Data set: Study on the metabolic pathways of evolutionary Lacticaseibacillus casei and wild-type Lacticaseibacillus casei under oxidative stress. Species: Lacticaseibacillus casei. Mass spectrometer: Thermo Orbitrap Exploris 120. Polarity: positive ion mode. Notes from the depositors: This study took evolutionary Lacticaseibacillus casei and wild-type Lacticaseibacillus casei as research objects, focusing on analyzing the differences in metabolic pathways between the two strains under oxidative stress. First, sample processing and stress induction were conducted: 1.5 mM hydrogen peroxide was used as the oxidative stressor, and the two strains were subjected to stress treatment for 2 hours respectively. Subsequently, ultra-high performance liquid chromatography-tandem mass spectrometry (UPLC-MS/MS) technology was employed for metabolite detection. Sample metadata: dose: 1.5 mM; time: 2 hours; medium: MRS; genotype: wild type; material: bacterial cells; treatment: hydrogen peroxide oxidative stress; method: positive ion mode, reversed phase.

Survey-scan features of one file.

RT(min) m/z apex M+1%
3.29 474.256 9.3e6 20
3.29 673.352 8.6e6 -
3.29 418.219 4.1e6 -
3.29 669.674 3.6e6 -
3.29 389.709 3.1e6 36
3.29 472.276 2.9e6 -
3.29 227.139 2.8e6 -
3.29 843.752 2.4e6 -
3.29 515.283 2.1e6 -
3.29 667.841 2.0e6 78
3.29 204.123 2.0e6 -
3.30 366.208 1.4e7 41
3.30 879.459 8.0e6 54
3.30 874.454 6.5e6 83
3.30 778.414 6.1e6 50
3.30 602.646 5.4e6 57
3.30 553.301 2.9e6 -
3.30 191.626 2.8e6 -
3.30 596.340 2.5e6 -
3.30 550.296 2.4e6 77
3.30 385.245 2.3e6 -
3.30 619.289 2.2e6 -
3.30 663.674 2.1e6 86
3.30 470.297 1.9e6 -
3.30 187.144 1.3e7 18
3.30 639.328 1.2e7 67
3.30 440.232 1.2e7 48
3.30 345.213 7.5e6 17
3.30 265.155 4.1e6 -
3.30 514.257 2.4e6 -
3.31 316.223 9.3e6 17
3.31 551.781 7.4e6 58
3.31 332.218 4.4e6 -
3.31 453.162 3.4e6 -
3.31 553.804 9.4e6 57
3.31 669.357 7.9e6 47
3.31 803.909 5.6e6 91
3.31 306.671 5.4e6 35
3.31 630.328 4.5e6 45
3.31 685.388 4.4e6 34
3.31 740.396 3.8e6 42
3.31 352.187 2.8e6 -
3.31 549.799 2.6e6 -
3.31 499.259 2.4e6 61
3.31 624.337 2.4e6 42
3.31 594.326 2.3e6 -
3.31 669.322 2.3e6 97
3.31 389.179 2.0e6 -
3.31 325.716 1.9e6 -
3.31 475.240 1.9e6 -
3.32 586.320 1.3e7 25
3.32 367.197 6.9e6 19
3.32 412.253 4.6e6 -
3.32 384.223 4.5e6 20
3.32 292.692 4.4e6 34
3.32 440.251 3.8e6 -
3.32 450.245 3.4e6 -
3.32 564.298 2.5e6 86
3.32 383.193 2.4e6 -
3.32 452.213 2.3e6 62
3.32 743.358 2.2e6 38
3.32 573.288 2.2e6 -
3.32 423.230 2.1e6 -
3.32 519.255 1.9e6 -
3.32 442.266 1.4e7 21
3.32 432.732 1.2e7 46
3.32 295.129 1.1e7 13
3.32 838.883 8.1e6 75
3.32 553.285 8.0e6 -
3.32 496.265 6.1e6 61
3.32 201.147 4.6e6 -
3.32 652.834 2.7e6 80
3.32 724.316 2.4e6 41
3.32 773.388 2.1e6 -
3.33 864.459 5.7e6 50
3.33 588.804 4.9e6 58
3.33 719.850 4.3e6 63
3.33 161.107 3.4e6 -
3.33 383.229 2.9e6 -
3.33 610.325 2.6e6 60
3.33 292.129 2.5e6 -
3.33 427.220 2.3e6 -
3.33 401.240 2.3e6 -
3.33 449.240 5.2e6 -
3.33 144.081 4.6e6 -
3.33 253.165 3.3e6 -
3.33 454.266 3.1e6 -
3.33 553.781 2.6e6 -
3.33 391.197 2.3e6 28
3.33 298.223 2.3e6 -
3.33 626.352 6.1e6 34
3.33 293.148 5.4e6 28
3.33 584.284 2.7e6 84
3.33 812.418 2.0e6 45
3.33 451.219 1.8e6 -
3.34 342.190 1.0e7 37
3.34 235.108 2.9e6 -
3.34 245.186 1.3e7 15
3.34 682.371 8.0e6 77
3.34 394.711 6.8e6 45
3.34 326.208 6.8e6 -
3.34 548.749 6.4e6 59
3.34 404.249 5.0e6 -
3.34 237.123 3.5e6 -
3.34 326.171 3.3e6 -
3.34 287.161 2.3e6 -
3.34 741.382 2.0e6 -
3.34 779.859 2.0e6 90
3.35 507.212 1.3e7 25
3.35 529.298 1.2e7 28
3.35 857.090 9.5e6 139
3.35 580.273 6.7e6 -
3.35 785.879 5.4e6 95
3.35 284.186 5.2e6 58
3.35 823.739 3.7e6 88
3.35 425.775 3.2e6 49
3.35 736.855 2.1e6 86
3.35 293.165 2.0e6 -
3.35 366.201 2.0e6 -
3.35 650.283 2.0e6 78
3.35 614.315 1.9e6 -
3.35 262.119 1.3e7 13
3.35 300.199 1.2e7 30
3.35 863.052 2.4e6 129
3.35 292.443 2.4e6 -
3.36 746.355 1.3e7 41
3.36 349.184 7.0e6 17
3.36 388.254 2.5e6 -
3.36 541.298 2.3e6 35
3.36 597.810 2.0e6 67
3.36 521.615 1.9e6 131
3.36 781.919 1.3e7 77
3.36 373.681 8.9e6 46
3.36 511.288 6.5e6 32
3.36 436.230 4.2e6 31
3.36 295.166 3.7e6 -
3.36 672.826 3.6e6 48
3.36 277.171 3.5e6 -
3.36 753.408 3.0e6 85
3.36 608.341 3.0e6 32
3.36 478.928 2.6e6 47
3.36 599.390 2.3e6 34
3.36 302.652 2.1e6 -
3.36 728.858 2.0e6 96
3.36 871.455 1.8e6 -
3.37 739.850 1.2e7 88
3.37 525.304 7.0e6 24
3.37 634.284 5.9e6 38
3.37 292.192 4.6e6 -
3.37 553.335 4.0e6 28
3.37 435.225 3.9e6 -
3.37 389.254 2.3e6 80
3.37 306.145 2.0e6 -
3.37 352.187 1.8e6 -
3.37 640.811 8.4e6 62
3.37 836.938 4.9e6 75
3.37 278.161 4.7e6 24
3.37 441.788 4.3e6 53
3.37 204.136 3.6e6 35
3.37 771.863 3.0e6 100
3.37 276.134 2.5e6 -
3.37 490.757 2.4e6 56
3.37 921.933 2.3e6 72
3.37 559.310 2.1e6 -
3.37 445.193 2.1e6 -
3.38 525.268 1.2e7 30
3.38 557.330 8.8e6 35
3.38 346.197 7.5e6 17
3.38 407.239 2.2e6 -
3.38 318.203 1.1e7 17
3.38 474.227 6.9e6 56
3.38 947.448 5.5e6 64
3.38 600.336 3.7e6 23
3.38 493.232 3.7e6 -
3.38 723.405 2.6e6 -
3.38 500.309 2.5e6 -
3.38 551.762 2.1e6 -
3.39 580.765 7.2e6 50
3.39 524.775 5.2e6 21
3.39 403.255 5.0e6 -
3.39 488.271 3.8e6 24
3.39 560.293 3.3e6 44
3.39 913.935 3.0e6 85
3.39 639.372 2.8e6 43
3.39 417.235 2.6e6 -
3.39 752.893 2.3e6 -
3.39 454.266 2.1e6 -
3.39 320.189 2.1e6 -
3.39 202.180 2.0e6 -
3.39 555.245 8.1e6 38
3.39 404.222 4.4e6 46
3.39 807.437 4.3e6 40
3.39 680.312 2.3e6 70
3.39 874.932 2.2e6 75
3.39 796.382 2.0e6 47
3.40 229.155 1.0e7 13
3.40 433.205 6.5e6 18
3.40 780.426 5.1e6 41
3.40 541.262 4.3e6 53
3.40 280.186 3.9e6 55
3.40 728.394 2.5e6 39
3.40 372.177 2.5e6 -
3.40 386.696 2.3e6 -
3.40 552.262 2.0e6 -
3.40 411.223 1.3e7 21
3.40 265.155 6.4e6 15
3.40 684.356 6.4e6 41
3.40 501.219 5.3e6 29
3.40 735.331 3.9e6 48
3.40 638.316 2.9e6 34
3.40 547.252 2.6e6 30
3.40 334.176 2.5e6 -
3.40 537.303 2.5e6 33
3.40 577.300 2.1e6 -
3.40 357.177 2.0e6 -
3.40 217.097 6.5e6 17
3.40 547.298 6.2e6 33
3.40 594.284 4.8e6 25
3.40 539.319 2.7e6 -
3.40 772.389 2.5e6 -
3.40 380.218 2.5e6 -
3.40 879.938 2.4e6 96
3.40 571.778 1.8e6 66
3.41 775.368 9.1e6 82
3.41 757.369 7.5e6 77
3.41 722.318 7.1e6 43
3.41 477.271 3.8e6 25
3.41 599.391 3.3e6 36
3.41 479.298 2.5e6 -
3.41 374.239 2.4e6 -
3.41 403.219 2.2e6 -
3.41 467.214 2.0e6 -
3.41 309.537 1.9e6 58
3.41 628.331 9.4e6 27
3.41 360.213 7.8e6 22
3.41 445.225 4.4e6 52
3.41 407.732 3.4e6 44
3.41 671.347 1.9e6 98
3.42 642.346 7.3e6 32
3.42 448.275 5.3e6 22
3.42 771.390 3.6e6 -
3.42 776.873 2.2e6 51
3.42 569.294 2.2e6 -
3.42 245.186 1.1e7 17
3.42 667.378 7.5e6 40
3.42 243.134 7.0e6 12
3.42 552.254 5.3e6 57
3.42 729.343 4.9e6 76
3.42 496.774 3.6e6 55
3.42 692.325 3.5e6 49
3.42 487.240 3.4e6 31
3.42 964.469 3.4e6 94
3.42 336.192 3.3e6 -
3.42 633.326 2.8e6 35
3.43 610.356 1.2e7 35
3.43 455.214 1.2e7 21
3.43 393.210 1.1e7 19
3.43 529.298 8.6e6 24
3.43 263.103 5.0e6 17
3.43 432.280 4.1e6 16
3.43 597.289 3.7e6 31
3.43 546.294 3.1e6 -
3.43 320.161 3.0e6 -
3.43 716.881 2.8e6 68
3.43 448.231 2.1e6 44
3.43 817.894 2.0e6 101
3.43 813.438 2.0e6 -
3.43 314.217 4.6e6 -
3.43 297.191 3.7e6 -
3.43 244.657 2.8e6 32
3.43 342.249 2.5e6 -
3.44 330.239 1.2e7 18
3.44 853.413 1.0e7 81
3.44 492.209 8.8e6 23
3.44 307.679 5.2e6 40
3.44 657.357 4.7e6 54
3.44 302.150 3.9e6 22
3.44 564.617 3.7e6 68
3.44 277.118 3.4e6 -
3.44 856.443 2.8e6 49
3.44 810.408 2.2e6 40
3.44 674.351 2.1e6 53
3.44 425.192 1.8e6 -
3.44 358.161 5.9e6 16
3.44 278.186 5.6e6 39
3.44 407.239 2.6e6 -
3.44 594.789 2.4e6 -
3.44 427.219 2.4e6 -
3.45 229.097 4.2e6 18
3.45 635.286 4.0e6 28
3.45 762.349 3.2e6 37
3.45 403.255 3.1e6 -
3.45 318.147 2.1e6 37
3.45 700.354 2.0e6 -
3.45 802.906 1.9e6 117
3.45 532.298 2.4e6 -
3.45 723.405 2.4e6 -
3.46 731.852 4.0e6 74
3.46 478.249 3.0e6 66
3.46 272.186 2.8e6 -
3.46 653.023 2.1e6 77
3.46 492.302 4.6e6 23
3.46 821.452 4.2e6 44
3.46 413.727 4.1e6 66
3.46 411.230 2.9e6 61
3.46 723.890 2.8e6 -
3.46 431.250 2.8e6 -
3.46 402.233 2.3e6 -
3.46 956.471 2.2e6 105
3.46 381.212 1.8e6 -
3.47 651.802 6.5e6 72
3.47 113.096 5.8e6 -
3.47 180.102 5.2e6 -
3.47 440.251 3.7e6 25
3.47 211.144 2.7e6 -
3.47 322.212 2.6e6 34
3.47 391.198 2.5e6 -
3.47 100.076 1.3e7 -
3.47 456.282 5.4e6 26
3.47 344.134 5.1e6 12
3.47 649.805 4.9e6 70
3.47 326.124 4.6e6 14
3.47 767.371 4.3e6 82
3.47 543.314 3.8e6 26
3.47 72.490 3.6e6 -
3.47 772.421 2.9e6 36
3.47 213.160 2.0e6 -
3.47 482.297 4.6e6 26
3.47 304.166 3.7e6 19
3.47 418.265 3.4e6 19
3.47 553.796 3.3e6 46
3.47 520.277 3.0e6 33
3.47 378.716 2.3e6 36
3.47 329.150 2.0e6 -
3.47 756.426 2.0e6 42
3.48 571.309 1.1e7 32
3.48 824.902 8.3e6 80
3.48 527.319 4.0e6 22
3.48 300.155 3.5e6 -
3.48 252.152 3.5e6 27
3.48 320.124 3.1e6 -
3.48 429.271 2.3e6 -
3.48 274.176 2.3e6 -
3.48 503.271 1.9e6 -
3.48 513.303 8.4e6 27
3.48 749.371 4.0e6 64
3.48 748.362 2.0e6 91
3.49 245.186 7.8e6 11
3.49 360.192 4.2e6 20
3.49 453.210 1.8e6 -
3.50 774.394 1.0e7 85
3.50 525.285 9.1e6 60
3.50 350.207 3.8e6 31
3.50 495.802 2.1e6 62
3.50 583.324 2.1e6 -
3.50 358.244 1.4e7 16
3.50 461.287 7.8e6 -
3.50 341.217 5.3e6 16
3.50 116.071 4.7e6 -
3.50 723.331 4.4e6 29
3.50 386.275 4.4e6 19
3.50 352.187 3.4e6 20
3.50 468.246 3.3e6 36
3.50 369.705 3.2e6 44
3.50 332.195 2.7e6 38
3.50 535.796 2.2e6 64
3.51 636.270 5.6e6 40
3.51 284.186 2.9e6 27
3.51 537.813 2.5e6 54
3.51 169.076 2.4e6 -
3.51 504.282 2.3e6 33
3.52 302.150 6.0e6 20
3.52 536.328 4.6e6 23
3.52 430.711 3.2e6 41
3.52 446.259 2.2e6 -
3.52 397.208 1.2e7 21
3.52 330.239 1.0e7 18
3.52 322.176 7.9e6 19
3.52 372.177 6.4e6 16
3.52 339.203 3.4e6 31
3.52 470.297 2.8e6 29
3.52 484.313 2.5e6 25
3.52 620.349 2.0e6 -
3.53 442.265 5.3e6 23
3.53 860.415 4.0e6 50
3.53 582.822 3.0e6 49
3.53 336.192 2.8e6 20
3.53 425.239 2.7e6 23
3.53 324.197 2.1e6 38
3.53 302.182 1.9e6 -
3.53 764.430 1.3e7 47
3.53 632.314 1.1e7 39
3.53 894.468 1.0e7 103
3.53 462.291 3.8e6 21
3.53 676.330 3.3e6 40
3.54 635.340 1.1e7 35
3.54 417.213 3.9e6 25
3.54 382.719 2.1e6 61
3.54 497.236 2.8e6 23
3.54 550.251 2.5e6 30
